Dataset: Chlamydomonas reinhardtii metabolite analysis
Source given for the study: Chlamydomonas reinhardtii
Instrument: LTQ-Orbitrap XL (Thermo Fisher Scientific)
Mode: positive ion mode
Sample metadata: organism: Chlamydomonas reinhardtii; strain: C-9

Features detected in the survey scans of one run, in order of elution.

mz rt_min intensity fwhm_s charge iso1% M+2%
703.7869 27.72 1.4e5 19 2 49 -
810.4399 27.72 6.0e4 195 - - -
637.7658 27.72 5.6e4 19 - - -
746.7186 27.72 5.5e4 46 - - -
802.9350 27.72 3.7e4 19 2 79 -
319.1609 27.72 3.7e4 19 - - -
1428.5488 27.72 3.6e4 19 - - -
650.7096 27.72 2.9e4 19 - - -
541.9488 27.72 2.9e4 59 - - -
558.9194 27.77 1.4e5 357 - - -
160.0842 27.77 1.3e5 26 - - -
275.1713 27.77 1.3e5 26 - - -
150.5688 27.77 5.9e4 22 - - -
448.8956 27.77 4.1e4 38 3 57 -
305.1818 27.77 3.4e4 31 - - -
303.1774 27.82 1.6e5 26 - - -
289.1618 27.82 8.4e4 29 - - -
240.1341 27.88 3.8e4 22 - - -
172.5818 27.88 3.7e4 22 - - -
494.8963 27.88 3.6e4 16 - - -
1538.6094 27.88 3.6e4 26 - - -
439.5966 27.93 4.2e4 16 - - -
272.1352 27.93 3.2e4 51 - - -
182.0973 27.93 2.9e4 29 - - -
432.9219 27.98 4.4e4 29 3 59 -
201.1108 27.98 2.9e4 19 - - -
150.0761 28.04 5.6e4 42 - - -
261.1556 28.09 9.1e4 45 - - -
837.3740 28.09 3.8e4 19 - - -
890.9389 28.09 2.9e4 118 - - -
175.0899 28.14 1.5e5 671 - - -
160.0898 28.14 7.0e4 35 - - -
220.1655 28.14 6.1e4 35 - - -
180.6031 28.14 4.0e4 54 - - -
226.1186 28.14 3.6e4 26 - - -
164.0742 28.20 4.8e4 22 - - -
578.8128 28.20 4.5e4 139 - - -
535.2702 28.25 3.3e4 35 - - -
1233.3533 28.25 3.2e4 26 - - -
420.8837 28.25 2.9e4 38 - - -
843.2614 28.31 1.4e5 16 1 26 -
166.6000 28.31 1.0e5 26 - - -
570.3249 28.31 7.0e4 202 - - -
810.4519 28.31 5.4e4 308 - - -
810.3721 28.31 4.2e4 90 2 88 -
521.9483 28.31 3.9e4 38 3 57 -
274.1271 28.31 3.2e4 13 - - -
865.2433 28.36 1.5e5 16 1 37 -
860.2877 28.36 1.2e5 16 - - -
235.1854 28.36 8.0e4 102 1 20 -
173.5953 28.36 5.6e4 38 - - -
1291.5168 28.36 4.3e4 29 - - -
224.1856 28.36 3.7e4 32 - - -
215.1253 28.36 3.1e4 172 - - -
534.2517 28.41 1.4e5 19 1 17 -
158.9639 28.41 1.2e5 90 - - -
209.9459 28.41 9.2e4 38 - - -
200.9957 28.41 7.4e4 45 - - -
158.0964 28.41 5.5e4 1022 - - -
291.1661 28.41 3.4e4 19 - - -
199.5926 28.41 3.2e4 19 - - -
588.1819 28.46 9.0e4 22 2 48 -
596.1707 28.46 8.1e4 29 1 25 -
1243.3573 28.46 5.5e4 22 1 57 -
1206.2992 28.46 4.4e4 19 1 67 -
258.6241 28.46 3.1e4 19 - - -
1135.3776 28.52 3.8e4 19 - - -
878.4407 28.52 2.9e4 77 - - -
186.0602 28.57 1.5e5 19 - - -
235.1744 28.57 8.2e4 54 - - -
1386.6058 28.57 7.2e4 22 2 123 -
810.3798 28.57 5.8e4 199 2 88 -
609.2555 28.57 3.4e4 156 - - -
596.6724 28.62 4.2e4 25 - - -
181.6053 28.62 2.9e4 32 - - -
545.3100 28.67 9.5e4 41 3 97 -
159.5922 28.67 6.5e4 32 - - -
568.9251 28.67 3.0e4 26 3 108 -
1392.5515 28.73 7.9e4 22 1 61 25
535.2698 28.73 4.1e4 51 - - -
754.2924 28.73 3.5e4 16 2 52 -
285.1655 28.78 6.3e4 19 - - -
857.8422 28.78 4.0e4 26 2 62 -
385.5106 28.78 3.7e4 22 - - -
708.3551 28.78 3.4e4 55 3 97 -
347.0872 28.78 3.0e4 22 - - -
827.3213 28.78 3.0e4 13 - - -
1714.6767 28.84 3.3e4 22 1 77 -
531.5182 28.94 5.5e4 58 2 66 -
163.6003 28.94 4.8e4 32 - - -
164.0917 29.00 1.1e5 45 - - -
1538.6095 29.00 8.3e4 19 1 55 30
217.1392 29.00 7.1e4 35 3 48 -
531.7690 29.00 6.3e4 48 - - -
150.0760 29.00 5.5e4 35 - - -
378.0435 29.00 4.7e4 90 - - -
769.8083 29.00 4.5e4 19 - - -
261.1307 29.00 3.9e4 205 - - -
1233.3541 29.05 4.5e4 22 1 36 -
174.5975 29.05 2.9e4 22 - - -
